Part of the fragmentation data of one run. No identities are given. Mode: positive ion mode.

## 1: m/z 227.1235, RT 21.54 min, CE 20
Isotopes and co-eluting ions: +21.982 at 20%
mz = { 45.0322,66.9537,93.9742,108.9507,165.0396,201.1813,208.8842,217.7751 };
intensity = { 964,155,879,155,155,155,999,155 };

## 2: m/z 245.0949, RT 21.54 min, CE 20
mz = { 41.0379,42.3317,43.0165,50.6423,52.4990,55.9358,57.0695,65.5058,71.0847,76.7729,100.6908,114.9566,121.1521,130.3616,142.9381,194.7639,199.1356,203.9596,211.3611,229.1100,234.6409 };
intensity = { 420,84,570,84,84,999,952,84,458,84,84,364,84,84,205,84,84,411,84,84,84 };

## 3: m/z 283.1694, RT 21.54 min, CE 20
mz = { 41.0380,45.0340,55.0519,56.9632,57.0698,58.0713,59.0491,69.0692,73.0269,74.0311,90.9458,114.1340,137.9482,160.9524,176.8691,179.0134,179.9888,240.2640 };
intensity = { 489,999,683,612,591,357,459,296,622,275,510,500,336,326,245,652,398,235 };

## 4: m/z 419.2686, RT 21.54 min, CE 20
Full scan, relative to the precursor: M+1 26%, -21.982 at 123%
mz = { 41.0389,103.8842,152.9307,217.8675,247.0702,297.8184,329.8730,336.7979,353.6878,375.1685,394.0167,401.8439,412.4331,419.2709 };
intensity = { 574,71,322,307,228,220,330,189,71,71,118,181,71,999 };

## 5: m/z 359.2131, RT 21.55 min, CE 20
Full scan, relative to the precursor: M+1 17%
mz = { 48.0164,51.9221,57.0687,75.0503,90.1174,149.9254,168.9657,172.8577,203.8520,209.9333,216.7580,222.1949,247.9196,251.9312,255.8708,256.9807,265.8952,294.0145,318.9330,318.9600,357.2734,359.2154 };
intensity = { 140,140,702,140,140,484,140,624,640,328,140,140,359,140,999,749,140,140,421,390,140,640 };

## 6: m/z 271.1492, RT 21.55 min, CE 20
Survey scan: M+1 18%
mz = { 45.0333,55.9344,56.9420,57.0675,76.0777,107.9979,121.0622,145.8601,145.9473,146.9441,147.0125,149.9368,150.9362,152.9313,169.9442,176.9273,183.9213,195.8665,208.9520,213.8775,254.2433 };
intensity = { 294,310,256,472,70,70,302,70,325,70,139,232,178,186,217,232,426,70,287,70,999 };

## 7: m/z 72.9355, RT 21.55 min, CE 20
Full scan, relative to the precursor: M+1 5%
mz = { 42.5364,43.6507,55.9333,61.9577,62.4411,63.5413,65.8752,67.0630 };
intensity = { 40,40,999,40,40,40,40,40 };

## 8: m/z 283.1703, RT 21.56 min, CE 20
mz = { 44.0126,45.0325,57.0698,58.0727,107.0838,115.9634,142.9610,172.7603,177.0312,181.0083,201.8837,212.7958,223.1659 };
intensity = { 331,999,485,283,168,163,235,67,211,48,135,130,48 };

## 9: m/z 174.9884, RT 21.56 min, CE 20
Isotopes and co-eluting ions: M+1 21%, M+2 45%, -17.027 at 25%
mz = { 44.9898,48.0164,53.9668,55.9331,71.9394,89.9625,94.0583,104.0861,112.0068 };
intensity = { 473,158,158,999,543,806,158,158,158 };

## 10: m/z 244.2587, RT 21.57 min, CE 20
mz = { 51.9944,55.9321,56.9403,56.9631,61.0384,82.0867,120.0853,127.0097,182.0376,216.1961 };
intensity = { 999,394,757,136,741,136,136,136,212,136 };

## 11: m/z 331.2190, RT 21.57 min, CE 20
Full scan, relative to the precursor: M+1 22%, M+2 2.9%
mz = { 55.0541,55.9333,70.0718,71.9285,87.9726,113.9718,115.0517,120.9579,128.9774,130.9759,132.9010,132.9735,148.9875,149.9025,150.9128,151.8697,165.9936,168.9226,177.9331,181.9229,188.0446,189.0259,228.9409,245.9563,245.9751,252.9725,276.2665,331.2195 };
intensity = { 421,736,568,505,579,326,683,305,126,358,389,400,263,368,442,284,315,368,273,95,463,116,904,515,389,315,95,999 };

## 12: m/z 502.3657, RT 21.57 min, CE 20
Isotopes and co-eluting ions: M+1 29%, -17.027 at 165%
mz = { 45.0313,60.9093,67.0514,86.9382,105.9691,114.9605,128.1335,168.0537,204.7685,221.0858,227.0189,242.1099,272.9120,276.9357,278.1270,282.8255,288.9187,292.1578,315.1764,345.2261,346.8287,347.7128,388.8008,391.3281,399.0611,399.2144,399.9182,403.6740 };
intensity = { 999,128,128,128,128,557,128,128,128,128,128,128,485,128,128,128,714,128,300,128,243,128,128,557,671,128,128,614 };

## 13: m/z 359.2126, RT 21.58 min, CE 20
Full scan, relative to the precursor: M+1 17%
mz = { 45.9055,59.0474,74.9876,122.0603,151.9198,190.9121,194.8538,214.7610,229.0696,238.8850,243.9396,253.9102,254.0110,264.8506,268.0575,274.0164,275.8408,302.0321,307.6880,324.9503,326.4028,337.9588,359.2127 };
intensity = { 143,999,128,128,528,542,143,128,128,457,585,557,128,128,128,785,128,128,128,442,128,757,970 };

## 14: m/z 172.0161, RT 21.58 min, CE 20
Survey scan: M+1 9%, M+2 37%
mz = { 57.0318,58.0537,132.1046,146.9407 };
intensity = { 999,195,195,782 };

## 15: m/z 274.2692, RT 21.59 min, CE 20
mz = { 55.9332,56.9411,106.0838,127.8596,131.0661,131.0912,143.8554,143.9360,145.9019,152.8107,152.9720,161.0161,163.8102,168.9351,171.9467,172.9418,173.0124,174.9879,184.1684,190.9525,204.9080,231.0082,250.3048,252.0559,261.8765,267.0795,274.2696 };
intensity = { 409,500,189,68,68,68,227,68,68,68,68,129,68,68,235,288,68,272,68,325,68,348,68,68,68,114,999 };

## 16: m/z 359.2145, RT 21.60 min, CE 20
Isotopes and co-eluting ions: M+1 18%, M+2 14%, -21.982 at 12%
mz = { 40.9363,43.0683,55.9323,58.9722,97.9839,125.9033,136.0629,149.9081,174.9865,209.9393,251.2008,262.8951 };
intensity = { 184,999,856,184,184,184,591,408,673,530,184,754 };

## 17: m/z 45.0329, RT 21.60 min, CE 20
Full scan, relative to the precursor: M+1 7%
mz = { 41.9806,42.0377 };
intensity = { 999,999 };

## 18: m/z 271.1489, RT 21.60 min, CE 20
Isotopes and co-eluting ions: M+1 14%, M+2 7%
mz = { 43.0544,44.0118,56.0274,56.9465,89.9620,93.8907,95.8548,95.9533,107.0491,114.9842,121.0652,177.0445,204.9418,210.9615,267.2090 };
intensity = { 419,999,145,451,677,145,161,145,612,532,660,564,548,693,145 };

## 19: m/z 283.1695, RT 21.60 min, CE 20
mz = { 41.0381,43.0526,43.0627,45.0321,54.0858,57.0678,57.9339,66.7249,67.8233,71.0806,72.5444,73.0258,73.9539,74.9033,79.0816,82.0711,82.9578,162.9127,174.9865,247.3001 };
intensity = { 151,147,242,999,32,287,175,32,32,280,32,179,179,32,32,161,175,74,196,39 };

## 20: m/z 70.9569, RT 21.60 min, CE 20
mz = { 54.9393,55.9337,59.4572,60.4527,62.5716,66.9228 };
intensity = { 636,999,63,63,63,63 };

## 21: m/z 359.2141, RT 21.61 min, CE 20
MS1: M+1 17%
mz = { 61.0393,102.8567,128.8764,139.8714,150.8937,171.1650,179.0008,182.0989,192.1537,203.2420,218.8616,224.2802,226.9951,235.0017,237.9579,248.8919,253.0951,260.9103,284.2070,359.2101 };
intensity = { 263,82,82,82,318,82,82,82,82,82,327,82,281,336,300,82,82,363,82,999 };

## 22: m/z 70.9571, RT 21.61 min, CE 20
mz = { 41.9409,43.6258,55.9328 };
intensity = { 140,140,999 };

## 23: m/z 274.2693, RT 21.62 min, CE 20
mz = { 55.9336,55.9442,62.9464,100.9403,102.9452,104.0108,112.9667,116.1294,123.8729,130.9758,133.0202,154.9967,160.1615,160.9263,170.0220,176.9831,207.0532,215.0286,253.1751,259.9420,262.2174,274.2676 };
intensity = { 456,261,98,554,109,98,239,98,98,195,98,423,98,98,348,456,98,423,98,98,98,999 };

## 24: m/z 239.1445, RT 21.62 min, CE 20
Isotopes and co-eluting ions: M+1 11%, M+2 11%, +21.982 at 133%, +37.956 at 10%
mz = { 45.0332,55.9333,57.0357,64.9700,66.0794,67.9555,79.9210,89.0556,100.0357,152.8826,159.0773,164.8095,166.9962 };
intensity = { 999,163,354,43,43,163,43,220,43,43,43,43,115 };

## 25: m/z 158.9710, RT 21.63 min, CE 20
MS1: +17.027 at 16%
mz = { 55.9315,56.9415,56.9633,59.0480,70.9550,130.9762 };
intensity = { 121,999,89,200,85,94 };

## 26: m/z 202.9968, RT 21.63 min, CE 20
mz = { 43.0535,43.1145,43.9607,54.9946,55.9334,56.9413,62.0582,66.0448,70.9562,73.6867,73.9487,84.9576,91.5705,114.8154,116.0854,141.6990,143.4500,179.4005,192.2953 };
intensity = { 658,110,110,110,390,999,475,402,414,110,110,804,110,110,110,110,110,110,122 };

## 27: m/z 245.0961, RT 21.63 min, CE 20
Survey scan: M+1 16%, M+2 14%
mz = { 43.0535,55.9309,59.9018,61.0416,92.0645,119.9320,120.0818,128.9068,152.9583,160.9063,164.1362,166.8497,190.9420,196.0073,199.8592 };
intensity = { 617,999,296,493,111,111,111,111,111,567,111,111,111,111,358 };

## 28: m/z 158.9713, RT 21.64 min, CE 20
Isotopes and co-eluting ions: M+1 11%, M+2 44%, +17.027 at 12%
mz = { 41.9715,55.9330,56.9415,59.0493,70.9586,71.9272,71.9515,128.9585 };
intensity = { 53,323,999,323,359,53,188,311 };

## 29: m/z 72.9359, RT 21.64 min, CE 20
mz = { 49.9079,55.9332,56.3267,69.8103,72.9351 };
intensity = { 29,999,29,29,242 };

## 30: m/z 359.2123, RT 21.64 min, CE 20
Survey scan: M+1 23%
mz = { 57.0676,72.9976,128.8707,143.8568,167.8673,172.8589,187.8726,207.1142,208.8868,221.1793,244.0434,258.9113,265.3214,289.7878,298.8393,319.2639,324.3672,339.9896,359.2156 };
intensity = { 491,74,237,205,139,270,74,74,74,74,74,164,74,74,328,82,74,74,999 };

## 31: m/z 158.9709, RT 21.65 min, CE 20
mz = { 55.9338,56.9411,59.0481,61.0372,63.0786,71.9513 };
intensity = { 524,999,400,167,49,243 };

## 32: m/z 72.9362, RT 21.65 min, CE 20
mz = { 40.7013,42.5108,44.8531,52.4500,55.7560,55.9335,56.5369 };
intensity = { 72,72,72,72,72,999,160 };

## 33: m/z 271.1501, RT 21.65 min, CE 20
mz = { 43.0545,53.8929,55.9348,72.9345,82.9262,87.0863,132.8988,134.9175,136.9351,159.9070,160.9067,165.8972,166.9534,167.0159,169.9007,170.9081,180.9082,182.9010,192.9121,212.9044,215.1113,215.9667,228.9312,229.8261,230.2367,246.9398,254.2491 };
intensity = { 552,134,790,403,134,134,567,745,134,134,999,432,760,388,134,522,522,492,507,716,134,328,507,626,134,462,224 };

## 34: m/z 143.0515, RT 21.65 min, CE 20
mz = { 55.9340,56.9417,59.0410,66.9742 };
intensity = { 999,259,80,80 };

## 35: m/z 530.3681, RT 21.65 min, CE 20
mz = { 43.0536,57.9926,68.8888,68.9319,135.1130,158.1668,165.9576,184.7832,222.0942,227.1276,238.0430,238.2953,275.8748,290.2482,291.2291,303.7898,369.4163,393.7788,408.8693,471.4040,497.0472,513.8452 };
intensity = { 767,161,161,161,161,161,161,161,161,874,161,161,161,161,696,303,999,339,624,161,161,161 };

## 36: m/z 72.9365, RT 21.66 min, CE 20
mz = { 55.9331,64.3507,66.3250,72.9357 };
intensity = { 999,61,61,230 };

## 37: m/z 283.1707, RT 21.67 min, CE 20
mz = { 43.0535,45.0320,49.9790,55.0553,57.0699,67.5595,80.7903,82.6659,87.2286,89.0584,98.1956,115.6422,117.3794,118.4170,141.2802,160.8705,176.0314,196.1267,214.8209,221.7453,237.5002,255.0969 };
intensity = { 259,999,67,252,252,67,67,67,67,281,67,67,67,67,67,422,74,170,67,67,67,67 };

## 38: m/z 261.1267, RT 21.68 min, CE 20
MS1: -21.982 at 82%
mz = { 41.0359,55.9320,56.9415,67.9348,69.9598,71.9285,72.9359,102.9451,102.9620,103.9465,120.1335,132.9699,135.1146,149.9275,157.8942,165.9900,172.8574,175.9792,178.0536,213.9257,261.1280 };
intensity = { 63,619,246,267,274,197,450,302,134,317,63,267,331,63,232,63,225,148,63,63,999 };

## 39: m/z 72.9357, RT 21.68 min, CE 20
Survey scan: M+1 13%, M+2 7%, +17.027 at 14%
mz = { 42.6123,55.9336,58.8383 };
intensity = { 72,999,72 };

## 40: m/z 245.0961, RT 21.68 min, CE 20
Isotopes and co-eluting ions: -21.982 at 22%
mz = { 57.0688,71.9522,84.9566,115.9769,139.8454,151.0033,180.1845,203.9555,234.9685 };
intensity = { 926,999,755,634,219,219,219,804,219 };

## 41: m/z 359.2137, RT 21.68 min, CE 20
mz = { 43.0545,55.9356,70.9071,113.0957,113.9481,126.0409,162.1248,171.9535,172.8588,192.0840,207.9382,228.8842,229.0198,274.8781,323.9225,340.8329,342.0968,352.0964,359.2134 };
intensity = { 760,731,134,134,432,134,134,134,403,134,626,522,939,999,507,507,134,134,477 };

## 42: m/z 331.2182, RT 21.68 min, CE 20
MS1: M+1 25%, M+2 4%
mz = { 43.0544,55.0634,55.9338,72.9347,85.9223,102.9457,113.9628,116.9656,124.9251,130.9763,132.9013,141.8614,149.9042,150.9105,152.9017,165.8990,166.9293,184.9798,191.9928,192.9108,198.9313,201.9159,209.9365,210.9660,243.9661,246.9911,270.9946,331.2206 };
intensity = { 422,324,999,260,408,401,408,267,274,246,711,302,366,345,267,971,281,401,380,253,310,253,394,260,436,338,591,950 };

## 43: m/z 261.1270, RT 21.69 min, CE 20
mz = { 43.0270,58.0046,75.9160,100.9290,130.9753,163.9747,164.9125,177.9505,194.0084,201.9668,228.1523,261.1270 };
intensity = { 682,150,150,782,183,799,733,849,400,150,150,999 };

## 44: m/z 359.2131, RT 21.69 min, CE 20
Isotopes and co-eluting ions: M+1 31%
mz = { 55.9336,74.9033,84.0737,99.9022,130.9509,148.9212,170.8638,170.8858,173.9817,186.8891,208.2513,241.1229,267.2655,278.2555,279.8589,326.8691,349.2796,359.2162 };
intensity = { 385,128,128,128,128,371,757,999,385,442,128,128,571,128,414,671,128,285 };

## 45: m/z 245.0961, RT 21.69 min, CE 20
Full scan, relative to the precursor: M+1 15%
mz = { 65.0106,71.0117,88.9278,124.9892,128.9482,130.9783,130.9999,150.0507,170.9692,180.9892,207.8206 };
intensity = { 184,184,184,999,693,652,652,184,754,184,184 };

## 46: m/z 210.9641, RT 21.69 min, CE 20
mz = { 46.0419,69.0692,87.0412,132.9692,148.9228,183.0610,185.9564,199.0468 };
intensity = { 161,624,999,535,678,161,678,161 };

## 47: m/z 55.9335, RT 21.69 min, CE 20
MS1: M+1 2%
mz = { 43.3522,47.7641,50.2839,52.1080,55.9343 };
intensity = { 36,36,36,36,999 };

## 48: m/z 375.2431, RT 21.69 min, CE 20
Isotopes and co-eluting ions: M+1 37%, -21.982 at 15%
mz = { 69.1016,123.0521,130.9509,139.8509,150.8778,156.9545,201.8749,205.8450,231.8499,263.7849,295.8531,332.2671,347.0683,353.2859,375.2453 };
intensity = { 18,18,18,18,18,28,98,18,52,50,70,18,18,18,999 };

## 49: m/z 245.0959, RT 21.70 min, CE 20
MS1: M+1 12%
mz = { 53.9160,58.0635,60.0891,84.9581,125.9388,148.8287,195.9853,203.9527,210.1290,212.9223,236.9459,241.9491 };
intensity = { 195,977,195,956,999,195,195,934,195,195,934,868 };

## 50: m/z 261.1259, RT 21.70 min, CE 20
mz = { 43.0546,56.9427,70.9564,71.9448,83.9626,119.0845,122.8499,130.9923,133.8881,150.9644,156.9160,158.9709,178.9962,188.0670,205.1420,261.1249 };
intensity = { 588,999,341,423,341,623,106,435,106,529,106,529,681,329,106,928 };

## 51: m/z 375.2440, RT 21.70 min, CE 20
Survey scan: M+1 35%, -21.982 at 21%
mz = { 48.0513,51.9423,96.0164,114.8642,126.1150,190.9980,192.8841,241.2791,256.9480,285.2253,287.7313,345.1502,375.2454 };
intensity = { 18,155,18,41,18,92,90,18,67,18,18,18,999 };

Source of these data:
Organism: Homo sapiens
Mass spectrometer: Bruker TIMS tof MS
Run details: extract: untreated raw urine; material: urine; factor: Metabolite peak Area; chromatography: Reversed phase; Bruker Intensity Solo 1.8 C18-2 (2.1 × 100 mm 1.8 μm 90 Å)
Dataset: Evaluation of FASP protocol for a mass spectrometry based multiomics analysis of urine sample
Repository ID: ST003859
